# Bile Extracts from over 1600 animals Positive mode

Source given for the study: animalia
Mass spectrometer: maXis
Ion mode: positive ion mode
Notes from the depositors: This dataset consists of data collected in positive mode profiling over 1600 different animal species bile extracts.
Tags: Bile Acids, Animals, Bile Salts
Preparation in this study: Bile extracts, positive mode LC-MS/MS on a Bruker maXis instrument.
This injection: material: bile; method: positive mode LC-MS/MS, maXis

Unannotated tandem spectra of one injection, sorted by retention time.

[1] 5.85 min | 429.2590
95.0919   34 / 105.0708   50 / 107.0861   27 / 129.0738   25 / 133.0984   26 / 137.0574   127 / 142.0817   29 / 171.1114   27 / 175.1439   28 / 184.0732   199 / 185.0809   27 / 203.1373   30 / 241.1965   25 / 331.2558   40 / 332.2696   40 / 396.3213   44 / 399.2106   37 / 423.2380   26 / 426.3403   27 / 427.2118   57 / 427.3175   37 / 429.2586   999

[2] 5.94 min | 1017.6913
104.1055   135 / 184.0722   999 / 185.0740   60 / 459.2473   77 / 460.2394   24 / 478.3286   26 / 496.1942   15 / 496.2132   18 / 496.3369   635 / 497.3426   142 / 498.3469   30 / 504.3396   29 / 518.3204   214 / 519.3284   96 / 520.3295   20 / 522.2640   37 / 522.3554   379 / 523.3604   95 / 524.3574   17 / 544.3356   42 / 546.3469   36 / 1017.6824   66

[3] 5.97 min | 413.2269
105.0710   134 / 108.0071   116 / 119.0807   104 / 121.0995   163 / 126.0198   260 / 131.0810   124 / 145.0988   134 / 147.1168   119 / 159.1154   185 / 171.1179   125 / 175.1492   143 / 184.0743   273 / 185.1355   124 / 187.1453   142 / 188.1481   133 / 189.1628   134 / 202.1607   124 / 215.1438   112 / 268.2119   200 / 286.2166   140 / 411.2100   182 / 413.2279   999

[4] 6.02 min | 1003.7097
104.1051   272 / 105.1079   17 / 184.0722   189 / 480.3422   73 / 481.3469   25 / 482.3572   999 / 483.3610   268 / 484.3607   44 / 485.2593   13 / 496.3462   18 / 504.3430   45 / 505.3460   11 / 522.3526   467 / 523.3572   136 / 524.3606   21 / 544.3364   39 / 545.3358   13 / 1003.7099   70

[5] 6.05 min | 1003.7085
104.1048   273 / 184.0721   295 / 185.0743   20 / 445.2664   19 / 480.3432   223 / 481.3492   61 / 482.3580   999 / 483.3626   226 / 484.3609   40 / 485.2677   43 / 494.3565   16 / 496.3366   36 / 497.3433   17 / 504.3413   71 / 510.3543   74 / 522.2353   31 / 522.3541   613 / 523.3596   174 / 524.3549   32 / 544.3342   95 / 545.3408   45 / 1003.7128   47

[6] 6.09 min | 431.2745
118.0680   33 / 124.9991   69 / 131.0889   60 / 137.1304   33 / 139.0757   42 / 147.9941   36 / 148.0648   38 / 151.0996   32 / 172.9570   30 / 178.1275   30 / 184.0712   301 / 201.1318   31 / 253.1946   32 / 261.0729   30 / 273.1741   31 / 336.2900   30 / 374.3130   33 / 428.3008   48 / 428.3379   39 / 429.1788   32 / 429.2563   406 / 431.2727   999

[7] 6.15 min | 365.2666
107.0828   74 / 109.0639   49 / 109.0996   48 / 114.0610   58 / 121.1003   104 / 135.0796   95 / 135.1134   97 / 145.1022   45 / 149.0926   51 / 165.0903   62 / 177.1273   74 / 191.1472   52 / 195.1476   44 / 213.1590   45 / 263.1997   65 / 273.2206   45 / 305.2409   83 / 305.2943   123 / 334.3179   999 / 335.3248   246 / 347.2542   142 / 365.2686   419

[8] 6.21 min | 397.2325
117.0697   187 / 119.0832   111 / 123.1090   118 / 129.0624   130 / 131.0872   206 / 163.1130   99 / 168.0754   103 / 181.1239   212 / 184.0753   242 / 185.1328   126 / 203.1756   128 / 240.2746   134 / 291.2156   98 / 293.2032   99 / 327.1912   108 / 329.1657   129 / 351.3065   103 / 394.3437   130 / 395.2203   130 / 395.2802   107 / 395.3346   118 / 397.2348   999

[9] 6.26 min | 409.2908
119.0837   154 / 129.0556   134 / 131.0811   91 / 141.0670   108 / 144.0777   620 / 145.0740   137 / 145.0929   83 / 157.1065   75 / 159.0787   110 / 169.0988   82 / 184.0715   348 / 201.1266   98 / 374.3206   154 / 375.2643   90 / 375.3106   115 / 378.3073   364 / 379.3142   204 / 380.3248   80 / 407.2154   72 / 407.2722   180 / 407.3458   78 / 409.2882   999

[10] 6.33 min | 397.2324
121.0998   53 / 129.0691   80 / 131.0885   81 / 135.1164   59 / 144.0716   155 / 145.0811   49 / 145.0963   50 / 151.1118   98 / 161.0916   46 / 169.1001   56 / 173.1292   59 / 182.1509   61 / 184.0719   78 / 203.1418   59 / 214.1755   98 / 284.2945   64 / 329.2094   57 / 335.2388   78 / 366.3464   108 / 394.3508   65 / 395.2674   134 / 397.2326   999

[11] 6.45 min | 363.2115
108.0090   14 / 109.0991   6 / 121.1000   7 / 125.9908   8 / 126.0214   115 / 133.0905   6 / 135.0697   7 / 135.1152   8 / 137.0587   8 / 139.0753   9 / 149.0566   10 / 158.1057   8 / 177.1273   11 / 185.1323   7 / 195.1152   8 / 199.1414   7 / 302.2161   11 / 333.2057   6 / 333.2389   9 / 334.3187   18 / 361.3533   11 / 363.2108   999

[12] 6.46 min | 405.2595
109.1010   55 / 137.0581   88 / 152.0837   88 / 153.0356   116 / 154.0942   56 / 184.0768   53 / 336.2977   51 / 341.2028   312 / 342.2117   108 / 350.3180   219 / 355.2245   83 / 373.2271   127 / 374.2411   57 / 374.3155   999 / 375.3221   211 / 376.3283   184 / 387.2064   53 / 387.2560   74 / 388.2626   82 / 403.2607   54 / 403.3655   61 / 405.2592   298

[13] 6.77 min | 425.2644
98.9867   102 / 123.1137   71 / 131.0848   114 / 138.0657   68 / 145.0962   101 / 148.1175   74 / 159.1243   97 / 184.0722   329 / 185.0443   83 / 191.1429   99 / 209.0595   77 / 291.1912   77 / 331.2574   95 / 359.2524   150 / 361.2553   71 / 363.3266   77 / 368.2006   83 / 390.3445   74 / 422.2527   77 / 423.2646   127 / 423.3081   117 / 425.2606   999

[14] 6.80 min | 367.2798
101.0571   69 / 131.0875   63 / 133.0605   70 / 133.0987   96 / 149.0947   77 / 153.1193   65 / 163.1111   63 / 175.1469   65 / 179.0985   69 / 180.0711   70 / 182.1277   134 / 187.1004   78 / 300.2148   65 / 307.3105   241 / 317.1945   78 / 336.3365   382 / 337.3493   150 / 341.2024   74 / 350.2484   69 / 365.2706   103 / 365.3209   67 / 367.2766   999

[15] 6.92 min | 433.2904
184.0723   30 / 229.1187   34 / 292.3046   15 / 327.2284   16 / 331.1753   20 / 332.1870   13 / 347.2575   24 / 369.2367   999 / 370.2404   239 / 371.2384   36 / 374.2784   13 / 378.3441   23 / 383.2543   12 / 386.2354   23 / 401.2627   290 / 402.2690   94 / 402.3472   159 / 403.2818   16 / 403.3507   44 / 415.2737   39 / 431.2626   13 / 433.2869   301

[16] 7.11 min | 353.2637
109.1025   131 / 111.0653   73 / 129.0713   109 / 131.0836   72 / 134.1039   64 / 134.9772   59 / 135.1018   62 / 135.1153   80 / 145.1014   81 / 147.1224   77 / 150.1328   71 / 185.0877   60 / 188.1232   68 / 191.1394   78 / 193.1008   78 / 201.1565   87 / 224.1164   93 / 277.2299   68 / 331.1994   65 / 333.2832   60 / 351.2470   104 / 353.2615   999

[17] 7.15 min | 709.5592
184.0724   18 / 349.2092   14 / 350.2145   15 / 351.2269   54 / 352.2293   14 / 353.2641   945 / 354.2666   212 / 355.2678   25 / 365.2649   20 / 377.2657   21 / 379.2797   999 / 380.2829   240 / 381.2427   24 / 381.2874   46 / 383.1648   11 / 383.2569   18

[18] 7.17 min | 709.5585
184.0738   20 / 349.2082   10 / 351.2274   33 / 353.2641   979 / 354.2681   204 / 355.2728   29 / 365.2624   15 / 376.2834   13 / 377.2646   33 / 378.3067   12 / 379.2798   999 / 380.2834   230 / 381.2458   34 / 381.2890   50 / 383.2536   33

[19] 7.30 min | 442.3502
98.9792   26 / 107.0838   25 / 121.0991   62 / 133.0988   35 / 137.0966   26 / 145.0957   22 / 147.1146   37 / 149.0953   221 / 150.0983   34 / 151.1070   31 / 153.1246   44 / 155.0088   27 / 163.1111   103 / 181.1204   132 / 197.1497   33 / 273.2227   22 / 301.2130   51 / 333.2400   999 / 334.2436   251 / 342.3107   36 / 365.2691   98 / 366.2645   23

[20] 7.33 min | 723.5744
184.0735   15 / 365.2725   11 / 367.2784   424 / 368.2825   98 / 369.2916   123 / 370.2981   24 / 371.2539   16 / 375.2215   16 / 376.2253   11 / 378.2742   14 / 379.2791   999 / 380.2827   240 / 381.2422   20 / 381.2850   38 / 721.4438   10 / 721.4875   13

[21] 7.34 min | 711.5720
184.0722   127 / 351.2880   34 / 352.2805   20 / 353.2651   67 / 354.2689   23 / 357.2343   121 / 358.2410   23 / 361.2669   16 / 365.2670   24 / 367.2791   999 / 368.2840   215 / 369.2956   197 / 370.2976   28 / 371.2538   18 / 375.2292   18 / 378.2737   41 / 379.2786   239 / 380.2820   43 / 381.2379   32 / 381.2871   17 / 385.2725   20 / 709.4734   33

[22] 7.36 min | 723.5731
184.0727   88 / 357.2412   32 / 365.2620   33 / 367.2793   491 / 368.2834   110 / 369.2913   42 / 375.2257   60 / 376.2483   33 / 376.2797   38 / 377.2666   31 / 378.2794   27 / 379.2787   999 / 380.2834   223 / 381.2371   45 / 381.2856   31 / 383.3123   57 / 391.2716   26 / 405.2928   50 / 720.4120   26 / 720.4803   39 / 721.4407   62 / 721.4825   66

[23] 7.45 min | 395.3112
95.0811   54 / 126.0120   54 / 133.0953   68 / 143.0819   55 / 153.1088   41 / 155.0077   41 / 157.0998   42 / 159.1180   56 / 174.9889   42 / 175.1174   58 / 183.1125   42 / 184.0721   42 / 191.0965   46 / 263.2039   110 / 264.2053   79 / 319.2080   54 / 332.2917   41 / 353.3109   46 / 365.1909   42 / 393.2302   88 / 393.2891   355 / 395.3066   999

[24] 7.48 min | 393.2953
95.0862   35 / 107.0846   38 / 135.0757   41 / 137.0570   21 / 143.0791   26 / 145.1003   37 / 149.0263   26 / 165.0943   37 / 173.1322   25 / 175.0918   30 / 177.1263   79 / 187.1447   25 / 189.0019   31 / 191.1152   38 / 191.1425   39 / 201.1617   23 / 237.1525   30 / 277.1439   31 / 277.1837   110 / 278.1729   23 / 391.2838   100 / 393.2950   999

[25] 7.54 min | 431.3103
118.0886   24 / 120.0788   586 / 121.0780   40 / 135.1103   31 / 147.0396   91 / 149.0637   25 / 155.0888   23 / 166.0880   192 / 167.0884   38 / 177.0809   32 / 184.0747   76 / 219.2052   24 / 332.1882   166 / 333.2036   69 / 369.2481   25 / 401.2646   31 / 415.2721   35 / 428.3245   27 / 429.2209   22 / 429.2767   44 / 429.3511   26 / 431.3085   999

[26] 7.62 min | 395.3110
96.0865   21 / 107.0797   36 / 111.0682   20 / 115.0423   25 / 118.0894   32 / 121.0972   43 / 129.0644   41 / 136.1188   19 / 147.1172   24 / 149.0935   20 / 162.1324   20 / 163.1204   22 / 184.0586   25 / 190.1685   23 / 227.1364   26 / 348.3427   19 / 361.2582   20 / 379.3106   20 / 393.2001   43 / 393.2354   100 / 393.2939   999 / 395.3123   732

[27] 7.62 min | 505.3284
95.0912   32 / 104.1029   24 / 104.9658   76 / 107.0820   23 / 122.9767   72 / 139.1101   27 / 184.0649   27 / 250.1785   21 / 253.1417   22 / 377.2368   27 / 445.2616   25 / 472.3136   21 / 472.4014   32 / 472.4277   34 / 485.3341   155 / 486.3372   63 / 487.2964   24 / 487.3287   26 / 502.3323   39 / 503.2634   107 / 503.3551   999 / 505.3309   547

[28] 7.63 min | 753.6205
184.0730   43 / 377.2432   15 / 378.2425   10 / 379.2785   43 / 380.2900   19 / 381.2961   631 / 382.2999   155 / 383.3080   60 / 384.3108   10 / 385.2738   17 / 391.3181   10 / 393.2942   237 / 394.3002   73 / 395.3111   999 / 396.3152   235 / 397.2725   11 / 397.3179   38 / 419.3066   11 / 750.4623   14 / 750.5177   19 / 751.4977   49

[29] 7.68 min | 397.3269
108.0853   32 / 135.0782   35 / 135.1165   30 / 136.0802   97 / 149.1324   28 / 153.0806   30 / 165.0919   66 / 166.0910   49 / 177.1287   89 / 178.1277   48 / 179.1330   59 / 181.1560   37 / 191.1402   49 / 307.2227   27 / 331.2571   31 / 350.3347   32 / 362.2318   28 / 362.2754   55 / 363.2809   148 / 395.2926   48 / 395.3181   53 / 397.3257   999

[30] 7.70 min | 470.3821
109.0627   17 / 135.0816   35 / 147.1148   36 / 149.1283   17 / 165.0932   27 / 165.1255   36 / 177.1252   168 / 178.1303   32 / 179.1428   29 / 181.1559   34 / 191.1418   54 / 197.1507   35 / 209.1532   78 / 229.1775   30 / 293.2089   17 / 305.2088   45 / 329.2424   42 / 330.2542   17 / 361.2719   999 / 362.2744   247 / 363.2726   30 / 393.2948   92

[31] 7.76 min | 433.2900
133.0993   37 / 134.0315   27 / 146.1184   27 / 147.0384   495 / 148.0448   57 / 165.0501   48 / 203.1025   46 / 204.1120   271 / 205.1149   126 / 206.1197   51 / 217.1157   28 / 237.1452   144 / 238.1466   30 / 251.1606   185 / 259.1689   41 / 332.1929   728 / 333.1996   486 / 334.2080   80 / 401.2740   37 / 402.2759   26 / 431.3090   59 / 433.2861   999

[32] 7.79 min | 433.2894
147.0405   386 / 149.0929   61 / 176.0877   58 / 184.0646   91 / 204.1070   248 / 205.1237   102 / 206.1127   57 / 237.1432   107 / 251.1575   168 / 252.1405   59 / 261.2178   52 / 265.1824   70 / 279.1645   58 / 332.1912   642 / 333.2013   609 / 334.2069   157 / 401.2646   116 / 402.2705   69 / 402.3494   53 / 430.3278   55 / 431.3047   136 / 433.2907   999

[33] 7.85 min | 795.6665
407.3109   144 / 408.3153   44 / 409.3266   999 / 410.3300   248 / 411.3345   39

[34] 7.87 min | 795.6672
184.0715   205 / 319.3073   16 / 382.2912   14 / 385.2341   43 / 386.2378   13 / 387.2849   54 / 388.2922   17 / 389.2971   13 / 401.2665   23 / 407.3125   326 / 408.3109   90 / 409.3255   999 / 410.3298   234 / 411.3311   41 / 419.3067   35 / 433.3266   67 / 434.3172   19 / 791.4824   13 / 792.5199   34 / 792.6357   12 / 793.4110   15 / 793.5421   63

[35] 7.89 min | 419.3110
98.9833   31 / 107.0281   20 / 109.0980   24 / 120.0809   29 / 126.0709   28 / 133.0992   21 / 146.9879   37 / 149.0991   20 / 149.1532   23 / 155.0045   31 / 173.1317   32 / 180.0943   40 / 184.1957   22 / 309.2632   23 / 311.2647   26 / 321.1172   28 / 342.3145   21 / 387.1988   24 / 387.2943   57 / 401.2694   26 / 417.3535   26 / 419.3075   999

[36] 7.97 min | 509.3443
121.1024   22 / 135.1158   11 / 140.0696   37 / 147.0823   11 / 184.0682   38 / 192.1015   15 / 195.0975   24 / 197.0761   199 / 198.0816   14 / 243.2236   13 / 253.1039   49 / 256.2614   50 / 283.2606   22 / 313.2663   71 / 478.3833   16 / 488.4108   13 / 506.2806   13 / 506.3453   38 / 506.3883   34 / 507.3291   59 / 507.3643   55 / 509.3416   999

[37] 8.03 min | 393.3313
104.9633   51 / 109.0992   53 / 133.0415   42 / 135.0797   84 / 136.0823   61 / 151.1133   59 / 152.0854   52 / 159.1101   52 / 165.0849   51 / 177.1212   85 / 177.1396   113 / 179.1507   62 / 209.1548   50 / 319.2339   49 / 361.2372   46 / 361.2715   153 / 362.2850   80 / 374.2343   44 / 391.2342   44 / 391.2944   64 / 391.3175   102 / 393.3338   999

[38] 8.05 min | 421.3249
105.0654   121 / 109.1024   183 / 122.0940   136 / 155.0122   118 / 178.1012   119 / 184.0738   191 / 189.0080   119 / 206.1443   121 / 208.1325   143 / 221.0457   137 / 223.0374   116 / 308.2348   127 / 321.1366   162 / 322.1654   119 / 363.2808   154 / 376.3242   145 / 386.2682   124 / 387.3222   139 / 390.3012   153 / 402.3742   125 / 419.2458   339 / 419.2953   999

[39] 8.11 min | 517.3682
97.1001   113 / 104.9681   409 / 120.9599   91 / 121.1068   101 / 122.9752   257 / 135.1137   90 / 176.1580   85 / 184.0486   116 / 184.0711   558 / 207.1024   115 / 264.2720   200 / 385.2709   999 / 386.2604   183 / 459.2491   133 / 470.4034   96 / 485.2465   94 / 485.3225   318 / 497.2986   128 / 498.3366   91 / 499.3415   173 / 500.3363   164 / 515.3429   340

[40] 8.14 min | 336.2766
95.0831   23 / 96.0822   29 / 97.0904   55 / 105.0659   23 / 106.0683   30 / 107.0805   32 / 109.0944   30 / 124.9987   77 / 125.0934   27 / 163.1479   30 / 178.1633   20 / 184.0724   999 / 185.0652   49 / 191.1859   23 / 242.2407   26 / 263.2119   30 / 264.2667   426 / 265.2726   139 / 266.2813   28 / 278.2742   41 / 284.2473   19 / 303.3041   20

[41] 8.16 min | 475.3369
105.0739   23 / 123.0767   23 / 137.0589   26 / 139.0786   28 / 167.0673   42 / 177.0831   26 / 184.0707   26 / 319.2791   24 / 347.3249   31 / 411.2743   28 / 413.2810   50 / 416.3255   31 / 417.3319   25 / 443.3130   360 / 444.3224   67 / 445.2782   26 / 445.3116   40 / 445.3564   40 / 446.3380   27 / 457.2788   22 / 472.3363   29 / 475.3328   999

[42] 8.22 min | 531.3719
102.9391   15 / 104.9645   25 / 122.9407   14 / 122.9766   106 / 149.1263   26 / 178.1702   15 / 184.0555   16 / 184.0735   27 / 190.0970   17 / 499.3632   34 / 500.2761   15 / 501.3455   28 / 513.2930   30 / 513.3588   155 / 514.3936   23 / 515.3615   29 / 529.1808   15 / 529.2869   26 / 529.3552   110 / 529.4449   16 / 529.5471   23 / 531.3718   999

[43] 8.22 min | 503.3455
97.0712   27 / 104.9629   82 / 122.9761   66 / 140.9894   25 / 184.0694   83 / 201.1168   27 / 264.2144   28 / 392.3546   29 / 435.3480   62 / 467.3478   53 / 469.3519   34 / 471.3179   35 / 472.3396   41 / 473.3304   28 / 485.1779   25 / 485.3542   371 / 486.3081   52 / 486.3558   67 / 500.3384   27 / 501.2730   29 / 501.3382   82 / 503.3431   999

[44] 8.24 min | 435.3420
121.0787   62 / 181.1623   53 / 187.1135   94 / 205.1319   55 / 344.2575   58 / 360.2500   66 / 369.2756   53 / 374.2978   69 / 401.3264   72 / 406.3018   55 / 416.2628   54 / 418.3686   70 / 426.8113   52 / 432.2971   156 / 433.2419   80 / 433.2668   95 / 433.3133   252 / 435.3438   999

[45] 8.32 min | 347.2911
95.0813   73 / 105.0668   82 / 107.0839   140 / 119.0816   60 / 121.0985   249 / 124.9983   163 / 133.0993   69 / 135.1148   202 / 143.0831   51 / 147.1202   67 / 149.1285   63 / 161.1321   61 / 184.0718   999 / 185.1278   52 / 191.1767   53 / 205.1936   52 / 219.2048   49 / 264.2632   385 / 265.2711   107 / 278.2798   75 / 297.2554   54 / 347.2883   87

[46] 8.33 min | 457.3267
105.0710   19 / 155.0853   23 / 330.2620   20 / 455.2835   26 / 457.3277   999

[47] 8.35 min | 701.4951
184.0724   999 / 185.0745   50 / 264.2699   23 / 334.1684   22 / 341.3026   30 / 367.3254   21 / 387.2087   21 / 389.2264   77 / 391.2349   23 / 419.2271   35 / 421.2583   27 / 445.2540   93 / 446.2630   28 / 641.4597   26 / 652.4754   20 / 667.4315   22 / 671.4465   20 / 698.3889   19 / 698.4885   47 / 699.3055   25 / 699.4807   203 / 701.4942   743

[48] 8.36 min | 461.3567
120.0764   146 / 127.0669   247 / 133.1092   171 / 139.0729   999 / 164.0650   200 / 173.1318   156 / 177.0900   391 / 193.1121   147 / 221.1597   199 / 277.2134   159 / 347.3245   369 / 403.3607   183 / 417.3692   142 / 430.3475   170 / 436.3650   238 / 444.3668   202 / 445.3660   284 / 458.3012   159 / 458.3409   360 / 459.2685   190 / 459.3439   800 / 461.3547   874

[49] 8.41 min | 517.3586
97.0973   18 / 104.9518   13 / 104.9697   41 / 107.0885   19 / 119.0829   13 / 122.9756   69 / 156.0610   15 / 164.1519   16 / 184.0811   32 / 265.2689   15 / 455.3432   549 / 456.2758   43 / 456.3564   212 / 457.3144   16 / 457.3548   83 / 485.3310   78 / 486.3085   24 / 486.3359   22 / 497.3543   18 / 499.3503   37 / 515.3575   90 / 517.3594   999

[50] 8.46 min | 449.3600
114.0886   39 / 120.0761   39 / 122.9645   33 / 151.0794   34 / 177.0808   43 / 182.0830   43 / 187.0103   34 / 189.0051   34 / 210.1454   39 / 218.1211   51 / 372.3227   33 / 388.2676   44 / 415.2620   37 / 416.2839   37 / 416.3172   46 / 433.3201   38 / 446.3301   92 / 446.3698   40 / 447.2057   36 / 447.2901   91 / 447.3319   216 / 449.3573   999

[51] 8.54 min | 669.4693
149.0993   25 / 161.1377   26 / 171.1142   26 / 268.2029   31 / 300.1931   34 / 300.2341   29 / 313.2405   26 / 313.2685   67 / 357.2054   126 / 358.2057   57 / 359.2137   36 / 369.3477   30 / 387.2143   57 / 388.2257   32 / 389.2259   32 / 413.2358   111 / 634.4254   24 / 666.4462   66 / 666.5532   54 / 667.4563   268 / 667.5787   31 / 669.4712   999

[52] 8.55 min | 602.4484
131.0886   465 / 201.0982   935 / 215.1063   509 / 216.1096   423 / 233.1133   455 / 234.1451   922 / 256.1755   340 / 261.1161   410 / 261.1381   384 / 288.1181   365 / 289.1387   560 / 290.1247   346 / 318.1442   910 / 369.3478   660 / 443.2444   362 / 467.3972   807 / 570.4182   449 / 584.4001   323 / 599.4250   999 / 600.3599   356 / 600.4058   871 / 600.4346   916

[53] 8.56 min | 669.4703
268.1987   38 / 300.2293   99 / 301.2278   21 / 308.3034   25 / 313.2681   29 / 357.2009   147 / 358.2135   21 / 359.0070   31 / 359.2151   27 / 369.3252   21 / 387.2108   78 / 389.2257   41 / 413.2262   121 / 414.2145   38 / 415.2395   21 / 636.5425   27 / 666.4503   33 / 666.4910   41 / 666.5109   39 / 667.3366   26 / 667.4518   210 / 669.4659   999

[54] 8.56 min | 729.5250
146.9772   25 / 391.2087   36 / 415.2441   36 / 417.2588   87 / 418.2739   27 / 445.2504   26 / 473.2644   34 / 542.4877   77 / 543.4961   87 / 544.4835   31 / 666.4799   46 / 667.4771   76 / 668.4662   33 / 668.5031   30 / 725.4987   34 / 725.5679   25 / 726.4016   25 / 726.5077   139 / 726.5650   66 / 727.5004   430 / 727.6230   25 / 729.5231   999

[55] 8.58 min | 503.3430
95.0866   25 / 105.0696   27 / 122.9793   72 / 125.1303   23 / 139.1149   21 / 147.1068   22 / 149.0275   27 / 149.0562   35 / 179.0701   49 / 190.0627   20 / 195.0636   82 / 247.1255   30 / 264.2686   23 / 470.3319   22 / 485.3283   80 / 486.2543   22 / 486.3387   45 / 486.4281   23 / 501.2367   38 / 501.2736   37 / 501.3539   241 / 503.3452   999

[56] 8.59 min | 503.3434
97.0986   36 / 104.9648   97 / 122.9773   78 / 149.0534   23 / 149.1306   24 / 166.0395   23 / 177.0398   28 / 179.0651   27 / 184.0594   23 / 195.0629   61 / 357.2334   22 / 443.3349   47 / 471.3434   26 / 485.2454   27 / 485.3265   99 / 486.3332   52 / 486.3925   23 / 500.3810   39 / 501.2597   32 / 501.3466   161 / 501.8243   25 / 503.3442   999

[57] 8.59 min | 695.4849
146.9866   45 / 184.0711   999 / 185.0739   198 / 186.0779   83 / 324.2250   31 / 325.2317   25 / 326.2144   28 / 351.2502   22 / 357.1958   26 / 359.2103   24 / 361.2250   27 / 413.2226   62 / 514.4510   47 / 638.4546   35 / 662.4637   22 / 692.4495   59 / 692.5117   84 / 692.5810   75 / 693.4010   57 / 693.4739   268 / 693.5256   222 / 695.4910   445

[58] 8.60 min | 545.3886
104.9676   38 / 109.1041   35 / 121.0868   26 / 121.1037   40 / 122.9774   45 / 163.1449   32 / 178.0898   36 / 180.0996   57 / 239.9653   24 / 262.1071   34 / 409.3128   53 / 410.3094   33 / 431.3147   29 / 511.3564   46 / 512.3672   33 / 513.3676   94 / 514.3610   37 / 525.3723   27 / 542.3929   30 / 543.3102   71 / 543.3730   289 / 545.3884   999

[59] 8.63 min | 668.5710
268.1971   212 / 269.2061   51 / 300.2282   450 / 301.2330   88 / 311.2945   51 / 331.1440   49 / 357.1847   63 / 357.2136   54 / 369.3572   41 / 370.3543   49 / 387.2065   45 / 413.2286   213 / 414.2122   44 / 414.2373   60 / 415.2491   53 / 636.5010   75 / 636.5452   130 / 637.5522   110 / 665.4812   153 / 666.4183   64 / 666.4814   139 / 668.5729   999

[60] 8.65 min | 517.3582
95.0845   15 / 97.0972   14 / 104.9697   50 / 107.0822   17 / 111.1125   16 / 122.9779   85 / 123.9852   12 / 139.1102   12 / 151.0709   12 / 195.0653   12 / 221.1140   16 / 345.3478   11 / 363.3672   16 / 468.4018   13 / 485.3340   109 / 486.2178   14 / 486.3412   15 / 498.3536   14 / 499.3344   20 / 500.3517   20 / 515.3417   60 / 517.3596   999
